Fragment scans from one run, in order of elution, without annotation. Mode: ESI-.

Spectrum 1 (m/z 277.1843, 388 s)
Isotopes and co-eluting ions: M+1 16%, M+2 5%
277.1850 [999]

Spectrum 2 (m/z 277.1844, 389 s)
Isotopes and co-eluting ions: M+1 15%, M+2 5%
277.1840 [999]

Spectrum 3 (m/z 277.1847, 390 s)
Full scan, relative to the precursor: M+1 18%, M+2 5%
277.1846 [999]

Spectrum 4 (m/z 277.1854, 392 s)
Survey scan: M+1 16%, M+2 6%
277.1853 [999]

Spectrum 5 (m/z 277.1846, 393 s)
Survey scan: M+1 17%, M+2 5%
277.1848 [999]

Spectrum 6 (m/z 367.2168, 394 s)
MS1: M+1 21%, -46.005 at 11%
367.2163 [999]

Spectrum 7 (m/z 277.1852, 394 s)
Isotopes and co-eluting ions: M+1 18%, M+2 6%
277.1858 [999], 277.2999 [62]

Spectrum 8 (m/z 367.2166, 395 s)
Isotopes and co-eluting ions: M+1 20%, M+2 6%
278.7461 [28], 349.2081 [32], 367.2163 [999]

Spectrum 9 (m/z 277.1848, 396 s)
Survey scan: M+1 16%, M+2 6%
277.1844 [999]

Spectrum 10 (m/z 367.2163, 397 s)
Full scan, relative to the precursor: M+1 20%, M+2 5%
367.1903 [32], 367.2162 [999]

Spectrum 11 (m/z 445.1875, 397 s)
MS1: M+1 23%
277.1852 [999], 426.1375 [724]

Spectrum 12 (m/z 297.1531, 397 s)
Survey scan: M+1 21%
183.0115 [211], 297.1533 [999]

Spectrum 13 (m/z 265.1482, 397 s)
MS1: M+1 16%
265.1473 [999]

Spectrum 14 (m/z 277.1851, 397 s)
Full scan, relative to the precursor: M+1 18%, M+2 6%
277.1847 [999]

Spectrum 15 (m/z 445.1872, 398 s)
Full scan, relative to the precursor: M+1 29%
277.1849 [999]

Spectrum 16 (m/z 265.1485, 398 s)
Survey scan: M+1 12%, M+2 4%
139.1959 [94], 265.1498 [999]

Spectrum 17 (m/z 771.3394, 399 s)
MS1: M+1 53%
115.0412 [182], 145.0481 [485], 169.2160 [139], 265.1094 [999], 265.1481 [375], 266.1117 [153], 385.1670 [164], 480.4237 [189]

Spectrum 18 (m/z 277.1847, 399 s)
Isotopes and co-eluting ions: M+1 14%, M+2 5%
168.0557 [64], 277.1839 [999]

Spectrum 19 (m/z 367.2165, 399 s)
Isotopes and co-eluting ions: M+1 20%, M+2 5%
367.2167 [999]

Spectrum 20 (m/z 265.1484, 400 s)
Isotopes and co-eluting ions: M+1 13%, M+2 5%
237.1448 [58], 265.1478 [999]

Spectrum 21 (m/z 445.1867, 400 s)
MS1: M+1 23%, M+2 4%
277.1844 [999], 368.1634 [488]

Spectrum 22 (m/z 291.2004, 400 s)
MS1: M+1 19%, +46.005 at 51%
291.2025 [999]

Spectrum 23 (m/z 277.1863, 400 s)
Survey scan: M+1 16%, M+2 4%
277.1848 [999]

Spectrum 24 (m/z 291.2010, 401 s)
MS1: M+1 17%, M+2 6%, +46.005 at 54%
277.1458 [79], 291.2001 [999]

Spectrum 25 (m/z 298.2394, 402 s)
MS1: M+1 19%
183.0134 [999]

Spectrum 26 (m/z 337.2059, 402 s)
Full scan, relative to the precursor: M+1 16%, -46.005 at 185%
277.1807 [156], 277.1896 [100], 337.2073 [999]

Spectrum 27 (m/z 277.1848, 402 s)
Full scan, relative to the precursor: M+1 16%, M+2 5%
277.1845 [999]

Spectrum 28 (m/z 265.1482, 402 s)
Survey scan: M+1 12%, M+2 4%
265.1482 [999]

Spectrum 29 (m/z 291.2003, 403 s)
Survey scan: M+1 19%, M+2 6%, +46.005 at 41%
221.1545 [51], 291.2009 [999]

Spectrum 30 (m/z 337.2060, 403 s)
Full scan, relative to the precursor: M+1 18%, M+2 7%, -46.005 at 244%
277.1873 [248], 337.2044 [999]

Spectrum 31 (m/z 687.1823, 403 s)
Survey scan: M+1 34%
126.9050 [999], 277.1837 [166], 559.2715 [557], 560.2678 [125], 582.1227 [89], 687.1849 [96]

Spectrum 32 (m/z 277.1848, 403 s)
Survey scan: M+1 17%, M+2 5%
277.1285 [50], 277.1851 [999]

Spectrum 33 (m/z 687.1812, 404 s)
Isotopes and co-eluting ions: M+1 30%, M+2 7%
126.9051 [999], 227.0310 [54], 291.1778 [61], 291.2036 [97], 559.2679 [379], 560.2658 [80], 561.2760 [82]

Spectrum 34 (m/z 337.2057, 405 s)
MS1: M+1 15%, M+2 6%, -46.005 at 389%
277.1845 [214], 337.2052 [999]

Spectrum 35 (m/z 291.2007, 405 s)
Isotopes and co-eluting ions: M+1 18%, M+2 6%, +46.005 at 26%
291.2005 [999]

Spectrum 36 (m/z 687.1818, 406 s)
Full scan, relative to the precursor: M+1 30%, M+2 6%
126.9054 [999], 291.2013 [84], 331.2321 [68], 559.2669 [450], 560.2723 [155], 687.1732 [129]

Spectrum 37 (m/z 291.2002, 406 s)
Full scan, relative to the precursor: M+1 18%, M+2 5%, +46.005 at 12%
291.2009 [999]

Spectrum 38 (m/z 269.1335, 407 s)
269.2136 [999]

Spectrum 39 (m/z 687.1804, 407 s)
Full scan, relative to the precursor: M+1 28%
126.9050 [999], 331.2257 [65], 559.2676 [617], 560.2731 [138]

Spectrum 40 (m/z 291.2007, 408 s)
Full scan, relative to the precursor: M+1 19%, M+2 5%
221.1572 [45], 291.2010 [999]

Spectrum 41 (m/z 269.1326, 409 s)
107.9953 [999]

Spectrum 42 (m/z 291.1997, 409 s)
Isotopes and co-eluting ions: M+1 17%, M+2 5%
291.2003 [999]

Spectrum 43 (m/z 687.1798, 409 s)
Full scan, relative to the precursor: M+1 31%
126.9050 [999], 152.9967 [41], 277.1839 [43], 281.1862 [47], 291.1964 [77], 331.2290 [85], 559.2673 [760], 560.2705 [177], 561.2717 [100]

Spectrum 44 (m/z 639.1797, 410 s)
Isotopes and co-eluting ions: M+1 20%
126.9058 [999], 283.2288 [232], 511.2691 [531], 512.2595 [413]

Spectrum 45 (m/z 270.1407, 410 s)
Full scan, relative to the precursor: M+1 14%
270.1421 [999]

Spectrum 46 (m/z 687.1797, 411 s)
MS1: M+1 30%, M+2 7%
126.9053 [999], 291.1995 [45], 397.1374 [41], 559.2659 [430], 560.2712 [119]

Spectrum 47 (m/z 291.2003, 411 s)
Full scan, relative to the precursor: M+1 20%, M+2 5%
122.5946 [32], 291.2004 [999]

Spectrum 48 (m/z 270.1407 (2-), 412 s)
188.9368 [57], 251.2024 [47], 270.1406 [999], 441.3044 [40], 443.3192 [49], 446.3100 [55]

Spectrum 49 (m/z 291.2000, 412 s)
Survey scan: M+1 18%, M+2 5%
291.2000 [999]

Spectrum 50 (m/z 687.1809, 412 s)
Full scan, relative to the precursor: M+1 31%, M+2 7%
126.9050 [999], 331.2263 [45], 559.2700 [349], 560.2758 [139]

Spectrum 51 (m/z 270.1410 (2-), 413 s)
111.0821 [51], 188.9397 [153], 206.9464 [75], 270.1413 [999], 272.1349 [62], 277.1482 [55], 443.3171 [279], 477.6120 [74]

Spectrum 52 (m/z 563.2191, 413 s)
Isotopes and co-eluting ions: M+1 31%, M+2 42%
311.1657 [409], 563.2170 [999]

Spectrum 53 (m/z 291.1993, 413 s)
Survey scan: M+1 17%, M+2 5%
236.1091 [36], 291.2004 [999]

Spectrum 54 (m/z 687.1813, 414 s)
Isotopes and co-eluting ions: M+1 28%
126.9050 [999], 331.2280 [41], 559.2677 [624], 560.2716 [208]

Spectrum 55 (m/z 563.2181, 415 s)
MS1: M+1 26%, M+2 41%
126.9046 [739], 335.1761 [520], 563.2197 [999]

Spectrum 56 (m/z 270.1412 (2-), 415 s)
188.9393 [143], 221.9085 [69], 270.1401 [999], 443.3238 [206]

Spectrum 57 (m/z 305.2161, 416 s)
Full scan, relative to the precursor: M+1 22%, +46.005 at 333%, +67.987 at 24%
219.0910 [57], 305.2167 [999]

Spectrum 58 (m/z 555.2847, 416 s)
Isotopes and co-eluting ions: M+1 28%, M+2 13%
475.3415 [106], 555.2848 [999]

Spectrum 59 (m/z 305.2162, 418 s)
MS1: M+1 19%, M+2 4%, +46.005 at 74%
305.2153 [999]

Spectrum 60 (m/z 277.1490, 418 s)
180.0432 [999]

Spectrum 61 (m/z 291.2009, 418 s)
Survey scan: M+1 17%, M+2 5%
291.1700 [20], 291.2004 [999]

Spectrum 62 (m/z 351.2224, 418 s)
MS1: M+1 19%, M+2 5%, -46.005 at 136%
291.1967 [255], 351.2218 [999]

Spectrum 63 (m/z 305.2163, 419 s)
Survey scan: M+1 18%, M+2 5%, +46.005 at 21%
305.2166 [999]

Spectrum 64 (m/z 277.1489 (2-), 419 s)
274.1847 [107], 277.1487 [999], 447.3347 [119], 457.3369 [403], 458.3438 [80]

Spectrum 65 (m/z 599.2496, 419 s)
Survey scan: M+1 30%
186.9664 [351], 204.9798 [472], 228.9788 [453], 291.2039 [444], 303.0144 [601], 305.2115 [805], 305.2191 [574], 321.0303 [999], 423.1817 [620], 452.2300 [500]

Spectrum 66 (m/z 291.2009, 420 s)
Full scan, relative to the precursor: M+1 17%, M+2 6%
291.2006 [999]

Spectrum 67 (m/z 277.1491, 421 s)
277.1474 [999]

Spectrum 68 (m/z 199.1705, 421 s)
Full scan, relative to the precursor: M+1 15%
199.1708 [999]

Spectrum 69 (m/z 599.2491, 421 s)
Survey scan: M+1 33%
122.9755 [367], 182.9994 [495], 204.9816 [559], 246.9875 [477], 305.2156 [999], 321.0281 [431], 336.0130 [358], 381.1739 [596], 475.3443 [367], 581.2446 [376]

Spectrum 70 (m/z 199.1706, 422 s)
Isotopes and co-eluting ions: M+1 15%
199.1711 [999]

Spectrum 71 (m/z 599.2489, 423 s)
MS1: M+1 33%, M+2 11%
164.9859 [455], 182.9966 [357], 188.9817 [503], 204.9745 [715], 246.9903 [406], 303.0162 [999], 381.1716 [690], 423.1788 [544], 424.1790 [390], 523.3258 [317]

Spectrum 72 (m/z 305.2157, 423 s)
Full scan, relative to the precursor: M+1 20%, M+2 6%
305.1909 [34], 305.2156 [999]

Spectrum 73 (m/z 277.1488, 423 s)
277.1486 [999], 277.1857 [181]

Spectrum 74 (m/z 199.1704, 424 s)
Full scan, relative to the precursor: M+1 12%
199.1701 [999]

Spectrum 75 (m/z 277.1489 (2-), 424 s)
196.6568 [33], 277.1475 [999], 278.6497 [44], 279.1464 [40], 457.3404 [110], 458.3395 [33], 496.3580 [23]

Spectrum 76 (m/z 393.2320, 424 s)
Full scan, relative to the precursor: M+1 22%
392.2431 [198], 393.2324 [999]

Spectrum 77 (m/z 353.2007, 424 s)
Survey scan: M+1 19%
291.2002 [715], 353.1996 [999]

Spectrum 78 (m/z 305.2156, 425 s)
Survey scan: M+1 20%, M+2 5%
305.2167 [999]

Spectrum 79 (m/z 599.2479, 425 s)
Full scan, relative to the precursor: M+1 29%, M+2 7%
164.9861 [599], 204.9805 [999], 246.9906 [611], 303.0185 [466], 305.2164 [500], 321.0300 [755], 423.1806 [833], 506.4097 [411]

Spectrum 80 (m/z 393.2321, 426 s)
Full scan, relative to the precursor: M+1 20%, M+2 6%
295.2042 [83], 298.6573 [91], 393.2315 [999]

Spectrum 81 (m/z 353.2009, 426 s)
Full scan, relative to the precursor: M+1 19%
353.2012 [999]

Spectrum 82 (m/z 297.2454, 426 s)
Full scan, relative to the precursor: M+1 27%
279.2345 [487], 297.2456 [999]

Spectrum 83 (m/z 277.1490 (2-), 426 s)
170.8445 [39], 204.6976 [72], 231.7765 [40], 235.0137 [40], 277.1485 [999], 457.3105 [48], 457.3352 [91], 458.3359 [41]

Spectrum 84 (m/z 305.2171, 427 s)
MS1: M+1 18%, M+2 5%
305.2167 [999]

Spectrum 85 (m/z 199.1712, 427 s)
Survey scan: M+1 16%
199.1698 [999]

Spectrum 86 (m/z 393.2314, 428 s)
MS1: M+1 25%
393.2303 [999]

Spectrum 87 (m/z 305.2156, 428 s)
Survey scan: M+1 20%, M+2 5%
305.2169 [999], 305.4844 [25]

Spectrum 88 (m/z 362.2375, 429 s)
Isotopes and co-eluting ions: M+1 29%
362.2376 [999]

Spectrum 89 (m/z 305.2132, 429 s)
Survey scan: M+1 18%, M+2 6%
219.0899 [40], 305.2155 [999]

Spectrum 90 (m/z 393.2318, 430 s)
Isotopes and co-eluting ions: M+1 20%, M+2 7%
393.2309 [999]

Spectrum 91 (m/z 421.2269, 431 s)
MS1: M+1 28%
173.1451 [408], 421.2234 [999]

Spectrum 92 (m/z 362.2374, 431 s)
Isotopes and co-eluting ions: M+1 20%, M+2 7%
362.2366 [999]

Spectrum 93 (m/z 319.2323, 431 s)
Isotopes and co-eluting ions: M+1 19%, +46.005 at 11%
319.2327 [999]

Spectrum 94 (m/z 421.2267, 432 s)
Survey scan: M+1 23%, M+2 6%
342.8312 [142], 421.2291 [999]

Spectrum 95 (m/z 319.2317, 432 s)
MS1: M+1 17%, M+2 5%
245.0260 [28], 319.2318 [999]

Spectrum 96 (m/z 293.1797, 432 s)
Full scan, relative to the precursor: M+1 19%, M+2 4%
221.1566 [424], 293.1777 [999]

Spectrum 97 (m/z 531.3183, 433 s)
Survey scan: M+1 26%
113.0216 [453], 126.9070 [268], 227.0335 [546], 249.0631 [442], 267.0264 [213], 267.0732 [240], 281.2479 [999], 282.2455 [289], 319.2331 [371], 531.3232 [557]

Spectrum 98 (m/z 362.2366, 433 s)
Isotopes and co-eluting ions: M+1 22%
362.2365 [999]

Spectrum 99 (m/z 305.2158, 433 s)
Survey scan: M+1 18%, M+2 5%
237.0960 [17], 305.2166 [999]

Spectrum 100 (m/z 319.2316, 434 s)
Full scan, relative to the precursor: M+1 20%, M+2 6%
319.2313 [999]

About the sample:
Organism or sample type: Asparagopsis taxiformis
MS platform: Bruker timsTOF
Material: gametophyte thalli
Sampling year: 2021
Time: Winter
Run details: fractiontype: I'
Dataset: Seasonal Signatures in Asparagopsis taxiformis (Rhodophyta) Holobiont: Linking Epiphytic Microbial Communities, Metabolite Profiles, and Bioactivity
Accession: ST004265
